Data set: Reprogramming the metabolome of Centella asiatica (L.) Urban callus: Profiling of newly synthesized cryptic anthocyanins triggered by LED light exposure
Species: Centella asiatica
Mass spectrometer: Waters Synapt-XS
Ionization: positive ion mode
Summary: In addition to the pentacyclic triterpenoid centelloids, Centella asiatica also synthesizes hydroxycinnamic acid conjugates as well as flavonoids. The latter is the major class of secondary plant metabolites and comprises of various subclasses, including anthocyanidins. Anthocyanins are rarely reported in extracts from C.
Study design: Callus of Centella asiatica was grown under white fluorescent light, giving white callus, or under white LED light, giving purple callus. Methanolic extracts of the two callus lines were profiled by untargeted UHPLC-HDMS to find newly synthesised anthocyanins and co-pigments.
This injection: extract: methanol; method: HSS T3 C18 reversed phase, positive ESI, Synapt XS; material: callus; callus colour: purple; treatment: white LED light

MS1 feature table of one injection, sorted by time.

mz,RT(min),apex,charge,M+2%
299.289,15.93,2.4e2,-,-
432.365,15.93,4.3e2,-,-
172.146,15.93,4.2e2,-,-
209.118,15.93,2.8e2,-,-
366.341,15.93,2.6e2,-,-
195.135,15.93,2.5e2,-,-
410.376,15.93,3.2e2,-,-
711.565,15.93,2.8e2,-,-
709.535,15.93,2.2e2,1,-
259.185,15.94,4.4e2,-,-
349.319,15.94,3.3e2,-,-
388.337,15.95,2.6e2,-,-
228.248,15.95,6.6e2,-,-
174.142,15.95,6.1e2,-,-
711.543,15.95,3.4e2,-,-
368.344,15.95,2.2e2,-,-
228.250,15.96,6.1e2,-,-
934.701,15.96,2.2e2,1,-
217.124,15.96,2.2e2,-,-
722.562,15.96,2.2e2,-,-
678.532,15.96,2.9e2,1,-
577.567,15.96,2.9e2,-,-
414.366,15.96,2.1e2,-,-
577.545,15.97,3.0e2,-,-
326.187,15.97,5.4e2,-,-
447.389,15.97,2.3e2,-,-
634.501,15.98,4.2e2,1,-
231.144,15.98,4.0e2,-,-
441.358,15.98,2.2e2,-,-
590.475,15.98,5.5e2,1,-
199.196,15.98,5.2e2,-,-
280.179,15.98,3.0e2,-,-
678.507,15.98,2.3e2,-,-
441.376,15.98,2.2e2,-,-
546.442,15.98,7.6e2,1,8
397.321,15.98,5.7e2,-,-
370.323,15.98,4.3e2,-,-
485.383,15.98,3.2e2,-,-
529.417,15.98,2.6e2,-,-
591.463,15.98,2.4e2,-,-
934.719,15.98,2.2e2,1,26
414.354,15.99,7.3e2,1,-
354.306,15.99,6.4e2,-,-
230.158,15.99,4.6e2,-,-
397.328,15.99,4.2e2,-,-
244.138,15.99,2.7e2,-,-
576.551,15.99,5.4e2,-,-
463.337,15.99,2.6e2,1,-
209.122,16.00,3.9e2,-,-
419.303,16.00,2.6e2,-,-
268.290,16.00,3.5e2,-,-
577.558,16.00,3.4e2,-,-
339.313,16.00,4.0e2,-,-
314.299,16.00,2.8e2,-,-
232.189,16.00,2.2e2,-,-
711.536,16.01,2.2e2,-,-
403.263,16.01,6.3e2,-,-
209.118,16.01,3.3e2,-,-
340.310,16.02,2.3e2,-,-
354.314,16.03,6.0e2,-,-
158.166,16.03,5.4e2,-,-
599.561,16.03,2.7e2,-,-
158.110,16.03,4.2e2,-,-
244.139,16.03,3.3e2,-,-
179.079,16.03,2.9e2,-,-
242.263,16.03,2.7e2,-,-
199.197,16.04,4.1e2,-,-
207.141,16.04,6.0e2,-,-
271.302,16.05,4.6e2,-,-
174.139,16.07,3.5e2,-,-
354.305,16.07,3.1e2,-,-
512.450,16.10,3.0e2,-,-
908.622,16.10,2.3e2,-,-
864.594,16.11,2.3e2,-,-
556.484,16.12,3.0e2,1,-
424.395,16.12,2.2e2,-,-
512.456,16.12,3.2e2,-,-
556.493,16.12,2.2e2,-,-
279.115,16.22,4.6e2,-,-
326.327,16.26,2.4e2,-,-
526.466,16.32,2.3e2,-,-
482.457,16.33,2.3e2,-,-
282.243,16.43,2.8e2,-,-
311.325,16.44,2.8e2,-,-
279.113,16.44,2.3e2,-,-
270.296,16.44,2.5e2,-,-
279.113,16.65,3.0e2,-,-
279.115,16.78,3.0e2,-,-
279.114,17.15,3.4e2,-,-
279.115,17.48,2.5e2,-,-
229.155,17.98,2.9e2,-,-
471.281,17.99,7.4e2,-,-
124.095,17.99,6.7e2,-,-
148.098,17.99,6.3e2,-,-
218.156,17.99,6.0e2,-,-
263.109,17.99,5.5e2,-,-
189.127,17.99,5.0e2,-,-
329.245,17.99,4.2e2,-,-
288.944,17.99,3.5e2,-,-
347.256,17.99,2.9e2,-,-
261.149,17.99,2.4e2,-,-
213.131,17.99,3.7e2,-,-
177.129,17.99,3.0e2,-,-
733.524,17.99,3.0e2,1,-
709.534,17.99,2.5e2,-,-
359.266,18.00,4.6e2,-,-
185.640,18.00,4.4e2,-,-
733.548,18.00,2.3e2,-,-
186.995,18.01,7.6e2,-,-
192.079,18.01,5.9e2,-,-
217.123,18.01,4.4e2,-,-
223.032,18.01,4.2e2,-,-
575.539,18.01,3.6e2,-,-
711.540,18.01,2.5e2,-,-
153.042,18.01,2.3e2,-,-
354.312,18.01,6.6e2,-,-
192.076,18.01,6.0e2,-,-
260.030,18.01,4.6e2,-,-
243.021,18.01,4.6e2,-,-
125.995,18.01,4.6e2,-,-
201.989,18.01,3.5e2,-,-
184.014,18.01,3.2e2,-,-
225.045,18.01,5.0e2,-,-
219.000,18.01,4.8e2,-,-
207.034,18.01,4.0e2,-,-
278.005,18.01,2.2e2,-,-
280.116,18.01,2.2e2,-,-
182.003,18.02,6.9e2,-,-
216.000,18.02,3.0e2,-,-
199.045,18.02,2.2e2,-,-
306.006,18.03,2.4e2,-,-
264.975,18.03,4.4e2,-,-
228.000,18.04,2.6e2,-,-
158.015,18.04,2.3e2,-,-
200.006,18.04,2.7e2,-,-
199.196,18.05,2.7e2,-,-
434.942,18.06,2.2e2,-,-
229.159,18.07,3.6e2,-,-
393.917,18.10,2.4e2,-,-
200.004,18.10,2.4e2,-,-
224.000,18.10,2.2e2,-,-
496.906,18.10,2.9e2,-,-
496.899,18.12,3.5e2,-,-
187.141,18.12,4.6e2,-,-
280.118,18.13,3.3e2,-,-
257.952,18.13,6.3e2,-,-
279.183,18.13,2.4e2,-,-
375.907,18.13,2.2e2,-,-
281.952,18.13,3.7e2,-,-
416.931,18.14,3.5e2,-,-
171.162,18.15,4.6e2,-,-
199.197,18.16,2.4e2,-,-
174.141,18.16,2.7e2,-,-
224.003,18.16,2.1e2,-,-
229.159,18.17,2.5e2,-,-
247.188,18.18,2.2e2,-,-
224.007,18.19,2.8e2,-,-
247.183,18.19,2.2e2,-,-
224.148,18.19,2.2e2,-,-
264.977,18.19,3.9e2,-,-
354.311,18.19,3.3e2,-,-
199.046,18.20,2.2e2,-,-
158.109,18.21,3.0e2,-,-
191.006,18.21,3.2e2,-,-
158.012,18.22,2.4e2,-,-
264.973,18.23,3.1e2,-,-
199.045,18.25,3.2e2,-,-
224.144,18.26,2.6e2,-,-
223.946,18.27,3.4e2,-,-
279.178,18.30,2.2e2,-,-
191.007,18.31,5.0e2,-,-
280.118,18.31,2.2e2,-,-
187.141,18.32,2.7e2,-,-
163.012,18.35,2.5e2,-,-
228.002,18.36,2.3e2,-,-
163.009,18.38,2.8e2,-,-
191.007,18.39,6.8e2,-,-
224.147,18.41,3.0e2,-,-
158.014,18.41,3.5e2,-,-
280.117,18.42,2.5e2,-,-
354.312,18.43,2.5e2,-,-
279.185,18.46,2.1e2,-,-
187.138,18.46,2.3e2,-,-
174.142,18.51,2.3e2,-,-
182.999,18.51,2.8e2,-,-
280.117,18.52,2.8e2,-,-
163.011,18.53,2.2e2,-,-
171.162,18.54,3.1e2,-,-
354.312,18.56,2.5e2,-,-
171.162,18.56,4.1e2,-,-
158.973,18.58,6.0e2,-,-
227.997,18.58,2.2e2,-,-
191.008,18.60,5.0e2,-,-
280.117,18.62,3.0e2,-,-
224.144,18.63,2.8e2,-,-
280.119,18.69,2.8e2,-,-
224.145,18.71,3.7e2,-,-
187.141,18.71,2.6e2,-,-
279.177,18.73,2.3e2,-,-
280.115,18.78,2.2e2,-,-
